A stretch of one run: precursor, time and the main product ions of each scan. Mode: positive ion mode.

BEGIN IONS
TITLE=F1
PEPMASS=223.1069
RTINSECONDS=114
207.0300 100
190.9986 78
124.0374 16
133.0143 13
162.9706 11
209.0087 11
118.9962 9
223.1079 9
100.0724 8
164.9792 6
132.9230 6
189.0164 5
189.0278 5
115.0030 5
73.0470 5
75.0276 4
175.9810 4
160.9475 3
END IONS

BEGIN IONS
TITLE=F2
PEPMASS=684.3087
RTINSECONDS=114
310.1293 100
328.1382 41
292.1181 35
264.1231 13
166.0858 6
282.1361 4
120.0811 3
246.1127 3
309.1416 2
178.0853 2
132.0795 2
END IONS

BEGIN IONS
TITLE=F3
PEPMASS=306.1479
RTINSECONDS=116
158.1008 100
247.0432 89
203.1261 62
70.0667 60
104.0518 47
199.0531 42
265.0401 31
61.0135 31
124.0395 30
56.0534 22
189.1566 21
127.0894 20
72.0807 17
82.0643 16
84.0835 14
129.0996 12
198.0653 11
104.0591 11
END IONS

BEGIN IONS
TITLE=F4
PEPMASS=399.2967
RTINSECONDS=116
399.2973 100
84.0826 79
197.1626 64
225.1581 29
340.2201 27
116.0712 17
229.1638 10
225.1689 10
236.0790 9
237.0689 8
86.0995 8
85.0691 7
110.0704 6
70.0670 6
175.0819 6
191.0801 6
363.1118 3
157.0782 3
END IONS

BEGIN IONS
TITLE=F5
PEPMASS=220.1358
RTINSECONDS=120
87.1010 100
90.0567 92
86.0984 83
124.0782 76
60.0471 58
70.0715 48
174.1243 47
95.0492 42
156.1253 36
156.1435 36
202.0979 31
174.1109 28
61.0484 22
72.0513 18
70.0253 18
142.0878 17
59.0517 17
145.0733 9
END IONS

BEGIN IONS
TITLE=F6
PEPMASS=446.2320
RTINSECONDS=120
166.0880 100
120.0823 85
281.1497 66
296.0756 36
208.0491 35
314.0901 31
182.0770 30
265.0341 29
220.1428 26
136.0792 25
219.1385 24
202.0716 22
72.0819 21
173.1273 17
428.0820 17
281.0082 16
250.0769 15
149.0576 15
END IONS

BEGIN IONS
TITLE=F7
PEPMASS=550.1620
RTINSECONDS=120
385.0847 100
367.0777 24
176.0155 20
339.0786 17
220.0015 11
166.0847 10
324.1534 9
321.0711 9
222.0180 7
220.0132 7
532.2152 5
385.0082 5
324.0927 5
120.0823 4
191.0254 4
367.1148 4
192.0339 3
149.0060 3
END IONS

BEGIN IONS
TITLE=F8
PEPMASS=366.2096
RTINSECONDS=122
223.1532 100
251.1521 92
178.1322 61
110.0703 56
330.1705 19
282.1410 18
83.0638 14
233.1193 13
236.1565 12
176.0842 11
95.0630 10
123.0671 9
120.0751 9
282.1622 9
269.1526 7
70.0658 6
122.0599 6
147.0753 6
END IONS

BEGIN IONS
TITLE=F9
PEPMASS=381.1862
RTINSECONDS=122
297.1429 100
327.1573 17
201.1195 14
219.1322 13
156.0751 13
110.0714 12
157.0784 12
173.1287 11
132.1003 10
281.1484 9
210.1089 9
111.0769 9
363.1846 8
70.0676 8
251.1394 8
345.1616 8
309.1412 8
310.1755 7
END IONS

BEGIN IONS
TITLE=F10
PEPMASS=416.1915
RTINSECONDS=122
120.0815 100
166.0868 84
103.0560 13
398.1417 5
129.1006 5
149.0645 5
174.0749 5
84.0828 4
70.0672 4
143.1157 4
246.1706 4
229.1553 4
101.0670 3
86.0982 2
72.0803 2
71.0607 2
129.1061 2
END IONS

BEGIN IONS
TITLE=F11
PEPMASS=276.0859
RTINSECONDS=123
258.0730 100
184.0748 63
276.0858 62
230.0795 43
212.0678 32
217.0712 25
172.0777 14
154.0647 10
183.0683 9
170.0567 9
158.0619 9
162.0525 9
188.0661 8
185.0843 8
257.2779 8
206.0410 7
258.1136 7
144.0854 6
END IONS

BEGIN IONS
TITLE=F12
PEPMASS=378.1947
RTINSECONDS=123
342.1765 100
294.1527 98
217.1262 79
216.1211 37
166.0530 28
360.2012 20
72.0832 19
215.1383 13
185.1572 13
242.1000 12
70.0673 12
279.1265 10
156.0648 10
150.0951 10
149.0161 10
360.1803 9
138.0551 8
255.1361 8
END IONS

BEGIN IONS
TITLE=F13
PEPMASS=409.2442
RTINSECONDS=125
213.1220 100
310.1711 89
70.0670 57
409.2461 40
197.1264 32
169.1328 26
72.0827 20
116.0694 13
373.1572 11
126.0532 10
195.1096 9
130.0507 9
325.1274 8
391.1973 7
98.0615 7
294.1781 6
200.0886 6
325.0959 5
END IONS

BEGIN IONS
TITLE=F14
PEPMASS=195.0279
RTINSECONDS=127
105.0354 100
77.0404 98
133.0289 90
51.0257 65
50.0196 25
65.0422 17
81.0371 15
53.0060 13
131.0003 12
149.0260 11
99.0114 11
70.0720 9
109.0286 8
82.9837 7
55.0220 7
68.9998 7
53.0426 7
57.9398 6
END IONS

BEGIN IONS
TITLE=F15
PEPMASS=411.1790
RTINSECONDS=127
375.1609 100
327.1399 96
357.1529 55
212.0672 30
393.1606 30
203.1404 30
182.0642 29
150.0598 28
393.1845 26
339.1440 24
196.0965 23
248.0884 22
213.1224 21
279.1436 20
164.0666 18
134.0615 15
72.0821 14
247.1416 14
END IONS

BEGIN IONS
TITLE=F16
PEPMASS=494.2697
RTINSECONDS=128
230.1375 100
410.2125 87
440.2367 63
440.2015 59
311.1907 49
476.2530 46
263.1711 42
410.2420 35
293.1575 28
410.1916 26
198.1062 23
164.1071 22
291.1764 22
216.1211 21
422.2012 17
321.1371 17
196.1304 16
293.1350 16
END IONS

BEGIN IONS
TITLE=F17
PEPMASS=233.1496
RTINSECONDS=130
74.0623 100
86.0981 61
56.0532 47
132.1028 25
187.1441 25
57.0366 16
69.0721 11
142.1230 8
58.0678 6
233.1493 6
84.0465 6
101.0703 5
169.1331 5
215.1385 4
143.1196 3
172.0992 2
END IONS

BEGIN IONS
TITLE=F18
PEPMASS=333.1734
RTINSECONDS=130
86.0975 100
186.1702 70
87.1000 60
185.1661 35
72.0833 33
213.1583 24
214.1658 22
84.0456 19
60.0471 18
69.0727 13
185.0578 12
201.0872 12
315.2204 11
202.0821 11
216.1426 11
166.0887 10
73.0840 10
229.1092 10
END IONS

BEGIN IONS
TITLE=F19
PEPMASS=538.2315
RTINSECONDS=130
263.1079 100
538.2290 25
166.0550 17
199.1076 17
120.0808 14
454.1738 10
165.0959 9
502.2082 8
484.2167 5
70.0671 5
303.1419 5
276.1402 4
154.0901 4
150.0509 4
200.0554 4
249.1730 4
337.1381 3
259.1178 3
END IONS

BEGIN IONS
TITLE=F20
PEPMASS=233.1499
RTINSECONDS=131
74.0614 100
86.0978 59
56.0524 44
187.1422 27
132.1024 25
57.0361 16
69.0717 12
58.0690 7
142.1207 7
101.0714 7
84.0452 5
215.1349 5
169.1325 4
143.1153 3
124.1153 3
END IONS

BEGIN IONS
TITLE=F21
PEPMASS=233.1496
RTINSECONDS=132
74.0619 100
86.0978 57
56.0528 41
132.1015 21
187.1450 20
57.0367 15
69.0713 14
142.1215 8
84.0464 7
58.0693 6
215.1368 5
101.0706 5
113.0738 3
124.1174 2
END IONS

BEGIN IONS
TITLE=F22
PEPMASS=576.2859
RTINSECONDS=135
219.1331 100
173.1272 29
132.1016 18
148.0608 15
358.1590 10
201.1207 9
60.0461 8
348.1963 7
540.2164 5
484.1367 5
183.1144 5
86.0977 4
576.2855 4
558.1995 4
247.1264 4
217.1068 3
242.1559 3
558.2821 3
END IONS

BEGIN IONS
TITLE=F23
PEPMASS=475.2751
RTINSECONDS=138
229.1535 100
116.0716 32
86.0977 11
391.1380 10
421.1335 9
457.1518 8
391.1213 7
70.0669 6
230.1606 5
439.1427 5
439.1714 5
247.1180 5
383.0237 5
275.0139 4
260.0840 4
457.1645 4
439.1235 4
246.1373 3
END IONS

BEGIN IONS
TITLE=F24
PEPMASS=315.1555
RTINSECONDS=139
130.0643 100
298.1525 49
169.0980 24
267.1335 17
221.1285 14
108.0440 9
170.0609 9
186.1256 9
207.0314 8
81.0357 7
167.0757 6
159.0885 6
132.0795 6
164.1118 5
138.0566 5
103.0540 4
128.0428 4
84.0803 4
END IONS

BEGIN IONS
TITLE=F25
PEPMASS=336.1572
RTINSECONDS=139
136.0752 100
193.0968 53
116.0718 46
70.0668 22
91.0555 19
318.1567 17
300.1435 13
119.0487 12
125.0455 12
240.1216 11
272.1488 10
230.1376 9
86.0972 8
221.0973 7
194.1292 5
272.1341 4
152.8985 4
194.1138 4
END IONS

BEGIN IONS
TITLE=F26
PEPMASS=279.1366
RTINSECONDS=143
149.0224 100
215.1374 14
169.1327 11
141.1035 11
201.0438 8
121.0290 7
56.0532 5
65.0410 4
93.0352 4
113.1089 4
74.0629 3
57.0718 3
152.1057 3
86.0983 2
END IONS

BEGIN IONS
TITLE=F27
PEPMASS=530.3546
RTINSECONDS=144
229.1556 100
185.1635 16
213.1590 14
116.0717 13
302.2117 12
70.0676 10
86.0984 9
183.1517 3
300.1962 3
203.1378 2
END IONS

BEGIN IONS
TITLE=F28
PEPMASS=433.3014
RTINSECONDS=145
231.1684 100
86.0978 59
203.1349 9
320.1768 7
132.1019 6
201.1177 6
185.1590 5
69.0709 5
229.1593 5
70.0705 5
213.1220 4
213.1663 4
157.1350 3
185.1674 3
189.1211 3
271.0811 3
230.1491 2
118.0959 2
END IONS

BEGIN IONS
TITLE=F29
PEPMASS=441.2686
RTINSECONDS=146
253.1490 100
211.1033 70
189.1203 39
253.1659 28
143.1143 20
349.1350 16
229.1487 14
227.0720 6
END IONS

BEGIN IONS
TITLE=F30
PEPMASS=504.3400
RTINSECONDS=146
213.1583 100
302.2001 94
185.1651 81
86.1002 45
316.1783 22
229.1643 19
72.0817 16
412.1259 13
221.0893 12
189.1275 9
187.0702 9
173.1387 8
70.0631 7
116.0684 6
155.0817 5
203.1444 3
143.1120 2
END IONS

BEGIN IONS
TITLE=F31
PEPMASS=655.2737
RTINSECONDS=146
655.2753 100
354.2067 70
354.1697 60
467.1509 38
409.1788 25
110.0671 15
467.1743 13
381.1838 12
344.1204 12
322.1387 11
322.1564 11
467.0996 9
453.1204 9
178.0552 8
167.1087 8
110.0800 7
409.2151 6
381.2018 6
END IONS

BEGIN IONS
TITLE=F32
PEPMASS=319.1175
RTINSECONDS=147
227.0694 100
181.0663 32
319.1135 30
209.0630 18
183.0812 13
213.0549 13
153.0302 9
97.9903 9
139.0140 9
152.0337 8
153.0186 7
113.0034 5
86.0933 5
202.1211 5
199.0851 5
154.0460 5
245.0843 4
56.9662 4
END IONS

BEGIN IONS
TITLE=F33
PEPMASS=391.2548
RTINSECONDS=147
355.1853 100
307.1661 56
230.1386 50
203.1369 47
149.0233 35
373.1988 28
132.1020 22
229.1555 13
214.1038 13
86.0981 12
212.1254 11
337.1771 10
157.1338 10
189.1203 9
196.0960 9
242.0993 7
164.1068 6
232.1150 5
END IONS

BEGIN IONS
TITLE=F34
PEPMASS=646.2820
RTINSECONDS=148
189.1235 100
368.0899 85
162.0541 65
188.0361 42
206.0464 41
143.1172 41
646.2816 41
224.0521 37
458.1636 30
132.1035 25
440.1323 24
350.0895 22
440.1580 21
259.1196 19
422.1314 18
422.1526 13
350.1068 13
332.0764 13
END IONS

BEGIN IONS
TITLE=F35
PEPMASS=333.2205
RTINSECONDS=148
267.1416 100
186.1681 62
86.0967 55
315.1556 40
189.1206 40
72.0829 37
185.1618 35
221.1323 31
141.0100 31
120.0693 21
269.1431 21
87.1016 21
136.0669 19
154.0529 18
55.0589 18
156.0586 16
267.1284 16
127.0366 15
END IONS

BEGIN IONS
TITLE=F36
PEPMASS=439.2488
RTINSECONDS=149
251.1384 100
189.1248 23
154.0815 19
138.0538 16
211.1007 15
86.0957 12
143.1161 11
136.0801 5
132.1017 5
247.1158 5
156.0745 4
148.0679 4
136.0620 3
END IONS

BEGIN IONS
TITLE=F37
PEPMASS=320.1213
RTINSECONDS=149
120.0800 100
86.0998 16
228.0696 12
103.0554 11
180.0428 11
228.0864 9
154.0354 7
320.1241 7
56.0552 6
136.0590 5
103.0669 4
93.0732 4
77.0390 4
70.0658 3
END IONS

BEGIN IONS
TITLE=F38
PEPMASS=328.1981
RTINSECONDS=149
269.1550 100
328.1997 84
241.1576 72
156.0661 23
215.1347 22
197.1685 19
139.0865 15
70.0691 15
207.0413 15
138.1258 14
71.0633 11
195.0787 9
122.0690 9
223.1405 8
144.0948 6
69.0312 6
110.0629 5
214.1196 5
END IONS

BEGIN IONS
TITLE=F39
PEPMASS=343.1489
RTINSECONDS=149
181.0991 100
70.0696 62
127.0913 59
239.1089 56
101.0169 43
289.1122 41
195.1083 33
86.0942 31
223.1063 29
72.0813 28
155.0897 27
124.0368 27
152.0726 24
140.0635 23
136.0746 17
223.1156 14
215.1223 14
165.1090 12
END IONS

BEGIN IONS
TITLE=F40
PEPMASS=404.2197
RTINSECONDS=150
187.1077 100
72.0843 47
188.1131 39
188.1046 31
142.0843 30
315.1665 28
216.0951 28
189.1270 26
216.1053 23
266.0737 23
86.0978 21
190.1249 18
143.1236 15
73.0821 15
215.1046 14
128.1003 11
266.0667 10
55.0570 9
END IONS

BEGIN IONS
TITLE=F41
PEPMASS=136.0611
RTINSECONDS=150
119.0319 100
65.0162 96
136.0580 79
91.0566 36
92.0269 31
65.0425 28
77.0399 21
94.0416 16
77.0184 14
120.0781 12
72.9415 9
63.0270 9
55.0286 8
68.9778 4
67.0354 4
END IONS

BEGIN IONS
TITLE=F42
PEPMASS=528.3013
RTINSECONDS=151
229.1559 100
116.0728 27
528.2987 9
86.0966 7
187.1077 5
70.0680 5
444.2329 4
327.1632 4
189.1228 4
300.2002 3
300.1627 3
510.2052 3
444.2055 2
343.1035 2
END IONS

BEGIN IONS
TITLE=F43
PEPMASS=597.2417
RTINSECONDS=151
298.0955 100
136.0617 59
346.1557 19
369.1335 4
383.0569 3
213.1272 2
END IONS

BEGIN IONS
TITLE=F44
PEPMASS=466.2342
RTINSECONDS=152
466.2298 100
448.2096 31
389.1629 25
382.1905 24
431.1854 22
304.1739 21
245.1206 18
265.1245 17
407.1693 16
448.2304 12
141.1048 12
287.1474 10
285.1421 10
376.2045 10
353.1539 9
412.2030 8
295.1553 7
293.1922 7
END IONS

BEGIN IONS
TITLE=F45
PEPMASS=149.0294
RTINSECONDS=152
56.9661 100
65.0408 99
121.0299 31
77.0364 29
93.0285 27
72.9371 8
55.9393 7
END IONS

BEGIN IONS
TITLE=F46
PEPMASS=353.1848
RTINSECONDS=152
267.1260 100
353.1850 100
254.1106 76
136.0801 65
120.0793 55
121.0824 41
269.1391 39
98.9759 37
271.0999 35
135.0694 31
146.0630 29
148.0746 26
208.1019 23
154.0437 20
132.0821 18
72.0818 14
138.0527 12
137.0695 12
END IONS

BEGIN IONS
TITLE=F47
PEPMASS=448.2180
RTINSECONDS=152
430.2148 100
230.1214 82
217.1375 53
70.0670 50
345.1414 34
245.1285 28
200.1001 26
430.1656 25
240.0980 19
84.0532 17
364.1826 12
77.0405 5
END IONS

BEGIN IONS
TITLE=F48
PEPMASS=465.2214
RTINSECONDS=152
215.0717 100
251.1334 88
237.0773 78
381.1724 69
381.2350 69
381.2266 44
381.1925 39
264.1698 33
393.1754 30
138.0494 30
215.1343 30
318.0979 27
156.0695 25
262.0877 25
237.0664 23
215.1560 22
463.7007 22
447.2204 21
END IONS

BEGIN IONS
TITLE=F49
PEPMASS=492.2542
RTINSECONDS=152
408.2137 100
456.2233 87
230.1417 57
456.2500 54
438.2123 49
474.2485 47
261.1579 34
474.2205 27
194.1154 24
294.1378 23
217.1171 17
212.1196 17
164.1051 17
70.0677 16
330.1970 16
309.1832 15
136.0759 14
187.1077 13
END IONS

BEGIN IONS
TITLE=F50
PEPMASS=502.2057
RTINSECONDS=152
252.1387 100
368.1402 70
274.1368 56
251.1365 54
162.0536 43
188.0405 40
229.1540 29
192.0585 27
164.0729 12
134.0462 11
456.1961 10
205.0695 7
132.0983 6
END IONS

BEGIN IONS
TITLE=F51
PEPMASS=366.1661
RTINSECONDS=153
120.0801 100
191.1185 26
148.0621 15
223.1482 14
219.1080 12
251.1523 11
178.1395 9
295.1321 9
110.0720 7
103.0523 7
245.0568 6
204.1158 5
201.0806 5
116.0742 5
223.1635 5
91.0574 4
249.0953 4
88.0201 4
END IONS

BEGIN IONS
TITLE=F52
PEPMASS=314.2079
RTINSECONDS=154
72.0818 100
116.0703 72
171.1520 61
70.0684 41
55.0558 17
229.0408 16
199.1426 12
207.0336 7
273.0432 6
255.0598 6
83.0587 6
56.0544 5
209.0518 5
END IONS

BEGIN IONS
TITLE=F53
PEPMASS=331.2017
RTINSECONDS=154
186.1240 100
218.1198 69
70.0676 63
72.0829 52
217.1170 47
141.1034 45
169.0967 36
127.0865 29
71.0713 20
212.1430 16
331.2029 15
214.1177 15
227.1332 12
200.1071 10
86.0978 10
118.0878 9
251.1442 9
184.1507 9
END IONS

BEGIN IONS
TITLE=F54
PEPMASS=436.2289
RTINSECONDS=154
207.1140 100
352.1914 84
255.1383 69
237.1229 47
235.1079 36
265.1134 25
247.1040 20
219.1162 19
156.0607 16
149.0290 14
364.1854 13
273.1458 13
382.1955 10
174.0777 10
129.1066 8
72.0834 6
382.2189 6
138.0575 6
END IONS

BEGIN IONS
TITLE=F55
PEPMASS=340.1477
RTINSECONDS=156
340.1519 100
323.1226 32
295.1350 31
212.0884 26
169.0614 8
241.0723 7
295.1201 7
322.1901 7
197.0843 7
107.0508 6
151.0506 6
169.0484 5
279.1306 5
241.1177 4
152.0622 3
299.0841 3
241.1104 3
220.0997 3
END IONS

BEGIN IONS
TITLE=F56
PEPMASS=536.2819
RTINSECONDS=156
281.0491 100
452.2444 74
230.1355 47
415.0328 37
452.2190 31
277.1982 30
326.9716 26
164.1065 25
325.2069 23
305.1937 21
194.1126 20
277.1836 20
307.2007 19
482.2399 19
343.2353 18
434.2206 18
305.1755 17
335.2132 17
END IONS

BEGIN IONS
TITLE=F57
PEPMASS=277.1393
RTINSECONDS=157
144.1012 100
72.0832 64
55.0567 21
60.0470 11
130.0757 9
132.0668 7
56.0539 6
259.1159 5
235.1750 5
142.0481 4
70.0696 4
161.1006 3
166.9959 3
132.9627 3
118.0935 3
106.0587 3
70.9619 2
END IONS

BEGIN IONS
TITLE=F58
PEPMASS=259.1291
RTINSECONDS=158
131.0013 100
166.9762 33
56.9681 27
146.0884 23
82.9838 19
72.0454 17
98.0984 16
98.9780 14
169.0598 12
128.1115 11
74.9315 8
129.0642 8
241.0918 7
54.9866 7
213.1352 7
185.1340 6
112.9945 5
86.0963 4
END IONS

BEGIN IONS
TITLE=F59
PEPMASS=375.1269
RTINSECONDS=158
375.1282 100
216.1267 12
133.0612 8
313.1282 8
231.0872 8
87.0450 8
313.1178 7
195.0566 7
164.1019 6
254.9549 6
182.1166 5
357.1565 4
86.0981 4
311.1303 4
129.0674 3
253.9621 3
185.0092 3
198.1124 2
END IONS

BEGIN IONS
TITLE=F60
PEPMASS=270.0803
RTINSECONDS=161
149.0028 100
121.0108 84
98.9758 14
181.0275 12
77.0383 11
247.0370 6
201.0095 5
137.0638 5
134.0552 5
150.0252 5
65.0430 4
131.0048 3
166.0092 3
124.9917 3
190.0852 3
181.0066 2
177.0788 2
151.0751 2
END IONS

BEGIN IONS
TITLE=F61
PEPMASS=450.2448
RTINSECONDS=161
221.1284 100
269.1484 69
366.1906 68
366.2112 65
251.1363 60
188.0927 54
249.1212 45
396.2043 34
378.2048 30
170.0829 29
122.0584 26
152.0686 25
143.1218 22
297.1432 19
432.2173 17
261.1242 17
217.1450 14
171.1154 13
END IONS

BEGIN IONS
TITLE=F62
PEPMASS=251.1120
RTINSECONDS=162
85.0310 100
69.0348 86
127.0362 71
81.0346 68
159.0273 63
113.9882 36
187.0679 34
112.9937 27
94.0687 24
98.9857 17
86.0962 15
59.0514 13
140.9892 10
138.0487 10
98.9724 8
53.0413 6
END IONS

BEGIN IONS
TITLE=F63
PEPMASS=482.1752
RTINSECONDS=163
344.1263 100
183.0931 84
156.0788 76
276.1252 69
258.1158 52
168.0808 50
446.1461 39
144.0795 39
321.1416 32
240.0932 32
344.1000 28
447.1489 27
320.1257 24
319.1411 24
303.0857 22
130.0634 22
167.0657 20
320.1036 20
END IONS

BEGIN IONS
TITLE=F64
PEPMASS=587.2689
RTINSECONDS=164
295.1631 100
120.0827 22
294.1190 19
295.1237 19
294.1505 18
136.0750 18
359.1850 17
293.1108 17
86.0990 16
182.0852 15
247.1038 14
495.2386 14
248.1180 12
206.1047 11
144.1035 10
165.0484 10
223.1123 9
121.0841 8
END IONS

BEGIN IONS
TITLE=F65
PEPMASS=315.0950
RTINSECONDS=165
315.0986 100
72.0828 31
70.0668 16
225.1257 14
199.1501 13
116.0715 11
251.1353 11
152.0355 10
172.1479 9
171.1125 9
207.0276 7
86.1008 6
172.1604 6
114.0531 5
55.0564 4
255.1185 4
END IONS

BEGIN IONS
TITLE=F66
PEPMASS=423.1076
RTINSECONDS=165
207.0085 100
299.0495 99
313.0496 37
225.0185 27
220.0280 19
152.0063 19
331.0710 17
331.0514 14
176.0354 13
238.9926 12
204.0272 11
174.0246 10
281.0285 9
229.1520 8
339.1689 7
281.0487 7
121.9878 6
206.0166 6
END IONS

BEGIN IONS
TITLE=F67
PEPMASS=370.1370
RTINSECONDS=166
192.0878 100
238.0909 69
175.0621 23
146.1193 6
135.0301 5
72.0814 4
157.0587 3
148.0491 3
244.0876 3
278.0363 2
END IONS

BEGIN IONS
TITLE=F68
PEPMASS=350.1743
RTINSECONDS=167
173.1321 100
146.1196 64
72.0820 36
201.1299 31
201.1197 21
128.1066 21
173.1193 19
74.0649 17
101.0735 12
150.0526 12
107.0492 8
133.0374 3
END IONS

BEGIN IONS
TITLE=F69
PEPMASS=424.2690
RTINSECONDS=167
146.1160 100
72.0830 49
279.0961 11
351.0855 11
205.9910 8
174.0746 7
279.0851 7
149.0240 7
120.0754 5
247.1111 4
55.0577 2
END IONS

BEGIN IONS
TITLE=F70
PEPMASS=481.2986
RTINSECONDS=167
253.1187 100
251.1338 55
166.0865 36
253.1535 34
207.1118 32
229.1545 27
120.0799 17
60.0493 5
116.0708 5
231.1736 4
269.1637 4
86.0948 4
154.0800 4
235.1012 4
201.0644 4
243.0515 3
221.0395 3
162.0931 2
END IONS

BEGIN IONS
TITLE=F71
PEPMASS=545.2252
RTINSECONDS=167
253.1201 100
166.0871 49
120.0823 31
207.1160 20
453.1282 14
253.1643 13
409.1307 10
229.1588 10
235.1045 8
247.1111 5
509.2284 4
70.0689 3
END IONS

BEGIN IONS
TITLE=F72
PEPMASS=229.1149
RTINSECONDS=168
70.0677 100
116.0717 32
86.0984 30
84.0462 18
72.0835 13
183.1137 6
56.0529 4
55.0583 3
118.0865 2
END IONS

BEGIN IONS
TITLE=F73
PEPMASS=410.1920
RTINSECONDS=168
136.0746 100
293.1080 51
182.0791 47
201.1253 46
249.1603 45
410.1950 36
229.1209 35
72.0816 33
392.1604 28
247.1193 24
248.1168 17
91.0557 15
119.0498 15
277.1461 12
174.0879 12
107.0538 11
231.1646 11
229.1102 11
END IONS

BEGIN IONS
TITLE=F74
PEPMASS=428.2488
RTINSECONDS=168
187.1055 100
70.0669 25
258.1400 19
156.0833 18
229.1142 11
283.1190 11
171.1149 11
86.1009 11
215.1262 10
110.0667 9
136.0785 8
226.1103 8
225.1057 8
219.1157 7
179.0979 7
177.0490 7
158.1184 6
69.0692 4
END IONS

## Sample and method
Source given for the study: vinegar
Instrument: Agilent 5977B,  TripleTOF5600
Material: commercial vinegar
Dataset: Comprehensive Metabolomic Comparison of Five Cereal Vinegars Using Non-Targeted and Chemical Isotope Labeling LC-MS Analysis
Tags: GC-MS, LC-MS
